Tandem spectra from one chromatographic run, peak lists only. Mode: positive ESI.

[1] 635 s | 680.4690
moz: 123.040, RelativeIntensity: 1000; moz: 137.055, RelativeIntensity: 468; moz: 181.081, RelativeIntensity: 398; moz: 193.081, RelativeIntensity: 411
moz: 197.075, RelativeIntensity: 642; moz: 209.075, RelativeIntensity: 355; moz: 211.091, RelativeIntensity: 358; moz: 237.106, RelativeIntensity: 386
moz: 255.117, RelativeIntensity: 451; moz: 329.155, RelativeIntensity: 439

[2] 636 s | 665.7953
moz: 123.040, RelativeIntensity: 1000; moz: 181.081, RelativeIntensity: 646; moz: 197.077, RelativeIntensity: 704; moz: 389.246, RelativeIntensity: 759
moz: 409.259, RelativeIntensity: 712; moz: 447.288, RelativeIntensity: 976; moz: 467.307, RelativeIntensity: 708; moz: 505.328, RelativeIntensity: 970
moz: 563.373, RelativeIntensity: 741; moz: 621.412, RelativeIntensity: 663

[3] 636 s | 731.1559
moz: 123.040, RelativeIntensity: 65; moz: 181.082, RelativeIntensity: 37; moz: 237.106, RelativeIntensity: 35; moz: 255.117, RelativeIntensity: 36
moz: 329.154, RelativeIntensity: 36; moz: 727.985, RelativeIntensity: 34; moz: 728.236, RelativeIntensity: 37; moz: 728.488, RelativeIntensity: 41
moz: 729.591, RelativeIntensity: 38; moz: 731.155, RelativeIntensity: 1000

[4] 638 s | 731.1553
moz: 123.040, RelativeIntensity: 64; moz: 137.056, RelativeIntensity: 33; moz: 181.081, RelativeIntensity: 28; moz: 197.077, RelativeIntensity: 38
moz: 255.116, RelativeIntensity: 33; moz: 329.154, RelativeIntensity: 38; moz: 727.605, RelativeIntensity: 29; moz: 728.486, RelativeIntensity: 36
moz: 728.735, RelativeIntensity: 49; moz: 731.153, RelativeIntensity: 1000

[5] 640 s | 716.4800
moz: 123.039, RelativeIntensity: 42; moz: 137.055, RelativeIntensity: 41; moz: 181.081, RelativeIntensity: 41; moz: 197.076, RelativeIntensity: 36
moz: 209.075, RelativeIntensity: 28; moz: 211.091, RelativeIntensity: 28; moz: 237.109, RelativeIntensity: 25; moz: 329.151, RelativeIntensity: 38
moz: 713.600, RelativeIntensity: 33; moz: 716.478, RelativeIntensity: 1000

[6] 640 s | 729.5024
moz: 123.040, RelativeIntensity: 1000; moz: 137.055, RelativeIntensity: 649; moz: 181.081, RelativeIntensity: 966; moz: 193.082, RelativeIntensity: 762
moz: 197.076, RelativeIntensity: 812; moz: 255.117, RelativeIntensity: 737; moz: 329.154, RelativeIntensity: 843; moz: 369.187, RelativeIntensity: 735
moz: 727.605, RelativeIntensity: 982; moz: 727.987, RelativeIntensity: 701

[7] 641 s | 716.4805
moz: 123.040, RelativeIntensity: 58; moz: 137.056, RelativeIntensity: 52; moz: 181.082, RelativeIntensity: 42; moz: 197.076, RelativeIntensity: 42
moz: 209.078, RelativeIntensity: 41; moz: 211.091, RelativeIntensity: 40; moz: 255.118, RelativeIntensity: 43; moz: 329.153, RelativeIntensity: 36
moz: 387.193, RelativeIntensity: 33; moz: 716.478, RelativeIntensity: 1000

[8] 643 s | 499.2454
moz: 123.040, RelativeIntensity: 1000; moz: 137.055, RelativeIntensity: 399; moz: 181.082, RelativeIntensity: 580; moz: 195.096, RelativeIntensity: 468
moz: 197.077, RelativeIntensity: 386; moz: 237.107, RelativeIntensity: 455; moz: 251.123, RelativeIntensity: 358; moz: 253.102, RelativeIntensity: 332
moz: 255.119, RelativeIntensity: 697; moz: 295.151, RelativeIntensity: 318

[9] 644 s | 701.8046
moz: 123.041, RelativeIntensity: 55; moz: 137.055, RelativeIntensity: 35; moz: 181.081, RelativeIntensity: 31; moz: 197.077, RelativeIntensity: 52
moz: 209.076, RelativeIntensity: 37; moz: 255.117, RelativeIntensity: 43; moz: 329.154, RelativeIntensity: 57; moz: 385.178, RelativeIntensity: 38
moz: 699.598, RelativeIntensity: 55; moz: 701.803, RelativeIntensity: 1000

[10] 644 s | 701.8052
moz: 123.041, RelativeIntensity: 67; moz: 193.081, RelativeIntensity: 41; moz: 197.076, RelativeIntensity: 62; moz: 209.078, RelativeIntensity: 45
moz: 237.107, RelativeIntensity: 35; moz: 255.118, RelativeIntensity: 49; moz: 329.155, RelativeIntensity: 58; moz: 698.632, RelativeIntensity: 39
moz: 699.611, RelativeIntensity: 48; moz: 701.803, RelativeIntensity: 1000

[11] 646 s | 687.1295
moz: 123.040, RelativeIntensity: 47; moz: 255.118, RelativeIntensity: 37; moz: 329.154, RelativeIntensity: 48; moz: 409.262, RelativeIntensity: 34
moz: 438.287, RelativeIntensity: 38; moz: 447.291, RelativeIntensity: 53; moz: 467.306, RelativeIntensity: 41; moz: 685.430, RelativeIntensity: 56
moz: 685.571, RelativeIntensity: 50; moz: 687.128, RelativeIntensity: 1000

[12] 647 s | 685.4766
moz: 123.040, RelativeIntensity: 1000; moz: 137.056, RelativeIntensity: 662; moz: 255.119, RelativeIntensity: 759; moz: 329.154, RelativeIntensity: 816
moz: 389.249, RelativeIntensity: 814; moz: 409.262, RelativeIntensity: 821; moz: 438.285, RelativeIntensity: 702; moz: 447.286, RelativeIntensity: 889
moz: 467.302, RelativeIntensity: 992; moz: 621.411, RelativeIntensity: 740

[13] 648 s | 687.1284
moz: 123.041, RelativeIntensity: 54; moz: 197.076, RelativeIntensity: 31; moz: 329.155, RelativeIntensity: 50; moz: 409.262, RelativeIntensity: 30
moz: 438.282, RelativeIntensity: 48; moz: 447.290, RelativeIntensity: 34; moz: 467.304, RelativeIntensity: 37; moz: 685.430, RelativeIntensity: 38
moz: 685.567, RelativeIntensity: 40; moz: 687.129, RelativeIntensity: 1000

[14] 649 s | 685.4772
moz: 123.041, RelativeIntensity: 1000; moz: 181.082, RelativeIntensity: 542; moz: 255.118, RelativeIntensity: 498; moz: 329.157, RelativeIntensity: 515
moz: 380.241, RelativeIntensity: 602; moz: 409.263, RelativeIntensity: 713; moz: 438.284, RelativeIntensity: 635; moz: 447.289, RelativeIntensity: 583
moz: 496.324, RelativeIntensity: 652; moz: 505.332, RelativeIntensity: 593

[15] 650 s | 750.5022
moz: 123.041, RelativeIntensity: 53; moz: 181.082, RelativeIntensity: 28; moz: 197.074, RelativeIntensity: 30; moz: 211.091, RelativeIntensity: 23
moz: 255.117, RelativeIntensity: 40; moz: 329.153, RelativeIntensity: 36; moz: 387.196, RelativeIntensity: 25; moz: 403.188, RelativeIntensity: 26
moz: 504.321, RelativeIntensity: 24; moz: 750.501, RelativeIntensity: 1000

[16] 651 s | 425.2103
moz: 123.040, RelativeIntensity: 1000; moz: 179.065, RelativeIntensity: 337; moz: 181.082, RelativeIntensity: 503; moz: 193.079, RelativeIntensity: 320
moz: 209.077, RelativeIntensity: 379; moz: 223.091, RelativeIntensity: 451; moz: 235.130, RelativeIntensity: 314; moz: 237.107, RelativeIntensity: 504
moz: 255.119, RelativeIntensity: 351; moz: 423.231, RelativeIntensity: 314

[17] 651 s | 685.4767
moz: 123.041, RelativeIntensity: 1000; moz: 137.056, RelativeIntensity: 544; moz: 197.077, RelativeIntensity: 588; moz: 255.119, RelativeIntensity: 618
moz: 329.152, RelativeIntensity: 757; moz: 389.248, RelativeIntensity: 556; moz: 409.261, RelativeIntensity: 526; moz: 438.281, RelativeIntensity: 593
moz: 447.291, RelativeIntensity: 817; moz: 679.458, RelativeIntensity: 577

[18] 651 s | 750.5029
moz: 123.041, RelativeIntensity: 34; moz: 137.054, RelativeIntensity: 29; moz: 181.082, RelativeIntensity: 32; moz: 197.077, RelativeIntensity: 42
moz: 211.091, RelativeIntensity: 23; moz: 237.108, RelativeIntensity: 25; moz: 255.117, RelativeIntensity: 45; moz: 385.177, RelativeIntensity: 29
moz: 505.326, RelativeIntensity: 21; moz: 750.502, RelativeIntensity: 1000

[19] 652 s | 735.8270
moz: 123.040, RelativeIntensity: 47; moz: 137.056, RelativeIntensity: 31; moz: 181.084, RelativeIntensity: 29; moz: 197.075, RelativeIntensity: 29
moz: 211.093, RelativeIntensity: 29; moz: 255.117, RelativeIntensity: 40; moz: 329.154, RelativeIntensity: 34; moz: 409.264, RelativeIntensity: 29
moz: 467.305, RelativeIntensity: 33; moz: 735.827, RelativeIntensity: 1000

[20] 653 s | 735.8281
moz: 123.040, RelativeIntensity: 50; moz: 137.056, RelativeIntensity: 37; moz: 195.096, RelativeIntensity: 32; moz: 197.077, RelativeIntensity: 31
moz: 209.076, RelativeIntensity: 29; moz: 211.093, RelativeIntensity: 32; moz: 255.116, RelativeIntensity: 39; moz: 403.192, RelativeIntensity: 27
moz: 447.286, RelativeIntensity: 29; moz: 735.827, RelativeIntensity: 1000

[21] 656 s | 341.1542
moz: 123.040, RelativeIntensity: 252; moz: 165.051, RelativeIntensity: 137; moz: 179.064, RelativeIntensity: 153; moz: 181.082, RelativeIntensity: 230
moz: 183.061, RelativeIntensity: 485; moz: 209.075, RelativeIntensity: 1000; moz: 237.106, RelativeIntensity: 169; moz: 255.117, RelativeIntensity: 305
moz: 339.174, RelativeIntensity: 140; moz: 341.152, RelativeIntensity: 145

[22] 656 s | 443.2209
moz: 123.039, RelativeIntensity: 1000; moz: 137.056, RelativeIntensity: 545; moz: 181.081, RelativeIntensity: 593; moz: 183.060, RelativeIntensity: 423
moz: 193.080, RelativeIntensity: 381; moz: 197.077, RelativeIntensity: 531; moz: 237.107, RelativeIntensity: 685; moz: 255.118, RelativeIntensity: 663
moz: 311.141, RelativeIntensity: 349; moz: 443.222, RelativeIntensity: 452

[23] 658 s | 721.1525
moz: 123.041, RelativeIntensity: 49; moz: 137.056, RelativeIntensity: 33; moz: 195.098, RelativeIntensity: 27; moz: 197.077, RelativeIntensity: 32
moz: 255.118, RelativeIntensity: 32; moz: 329.155, RelativeIntensity: 27; moz: 403.192, RelativeIntensity: 36; moz: 685.430, RelativeIntensity: 71
moz: 717.728, RelativeIntensity: 29; moz: 721.152, RelativeIntensity: 1000

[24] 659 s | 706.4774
moz: 123.041, RelativeIntensity: 43; moz: 255.117, RelativeIntensity: 32; moz: 329.158, RelativeIntensity: 44; moz: 409.266, RelativeIntensity: 47
moz: 438.285, RelativeIntensity: 32; moz: 447.291, RelativeIntensity: 32; moz: 525.344, RelativeIntensity: 37; moz: 621.414, RelativeIntensity: 35
moz: 679.451, RelativeIntensity: 34; moz: 706.476, RelativeIntensity: 1000

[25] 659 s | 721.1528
moz: 123.041, RelativeIntensity: 50; moz: 255.122, RelativeIntensity: 32; moz: 329.155, RelativeIntensity: 39; moz: 495.263, RelativeIntensity: 60
moz: 551.324, RelativeIntensity: 94; moz: 607.384, RelativeIntensity: 69; moz: 663.446, RelativeIntensity: 48; moz: 685.430, RelativeIntensity: 623
moz: 686.433, RelativeIntensity: 30; moz: 721.152, RelativeIntensity: 1000

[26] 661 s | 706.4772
moz: 123.041, RelativeIntensity: 27; moz: 329.155, RelativeIntensity: 33; moz: 409.264, RelativeIntensity: 27; moz: 438.283, RelativeIntensity: 38
moz: 467.305, RelativeIntensity: 30; moz: 496.326, RelativeIntensity: 25; moz: 505.332, RelativeIntensity: 30; moz: 525.344, RelativeIntensity: 25
moz: 679.457, RelativeIntensity: 24; moz: 706.477, RelativeIntensity: 1000

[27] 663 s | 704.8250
moz: 123.040, RelativeIntensity: 1000; moz: 329.155, RelativeIntensity: 720; moz: 380.242, RelativeIntensity: 893; moz: 409.262, RelativeIntensity: 925
moz: 438.287, RelativeIntensity: 756; moz: 447.290, RelativeIntensity: 871; moz: 467.305, RelativeIntensity: 837; moz: 496.327, RelativeIntensity: 706
moz: 505.331, RelativeIntensity: 826; moz: 679.453, RelativeIntensity: 718

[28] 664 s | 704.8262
moz: 117.091, RelativeIntensity: 761; moz: 137.056, RelativeIntensity: 758; moz: 329.153, RelativeIntensity: 934; moz: 389.248, RelativeIntensity: 725
moz: 409.265, RelativeIntensity: 758; moz: 438.283, RelativeIntensity: 857; moz: 447.292, RelativeIntensity: 1000; moz: 467.306, RelativeIntensity: 739
moz: 496.328, RelativeIntensity: 739; moz: 525.346, RelativeIntensity: 736

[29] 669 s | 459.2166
moz: 123.041, RelativeIntensity: 681; moz: 137.056, RelativeIntensity: 454; moz: 179.066, RelativeIntensity: 278; moz: 181.081, RelativeIntensity: 427
moz: 183.061, RelativeIntensity: 510; moz: 195.096, RelativeIntensity: 270; moz: 197.076, RelativeIntensity: 479; moz: 255.117, RelativeIntensity: 1000
moz: 269.135, RelativeIntensity: 408; moz: 457.344, RelativeIntensity: 299

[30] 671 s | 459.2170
moz: 123.040, RelativeIntensity: 1000; moz: 137.056, RelativeIntensity: 612; moz: 181.082, RelativeIntensity: 555; moz: 183.061, RelativeIntensity: 436
moz: 197.077, RelativeIntensity: 571; moz: 209.077, RelativeIntensity: 227; moz: 237.107, RelativeIntensity: 243; moz: 255.120, RelativeIntensity: 649
moz: 269.134, RelativeIntensity: 452; moz: 457.339, RelativeIntensity: 241

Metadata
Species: Mus musculus
Mass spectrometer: maXis
Preparation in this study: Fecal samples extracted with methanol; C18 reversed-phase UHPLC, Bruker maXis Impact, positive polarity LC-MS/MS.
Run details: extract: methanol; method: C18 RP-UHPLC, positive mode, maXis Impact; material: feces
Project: SEED Mouse Fecal
Keywords: mouse, fecal, SEED
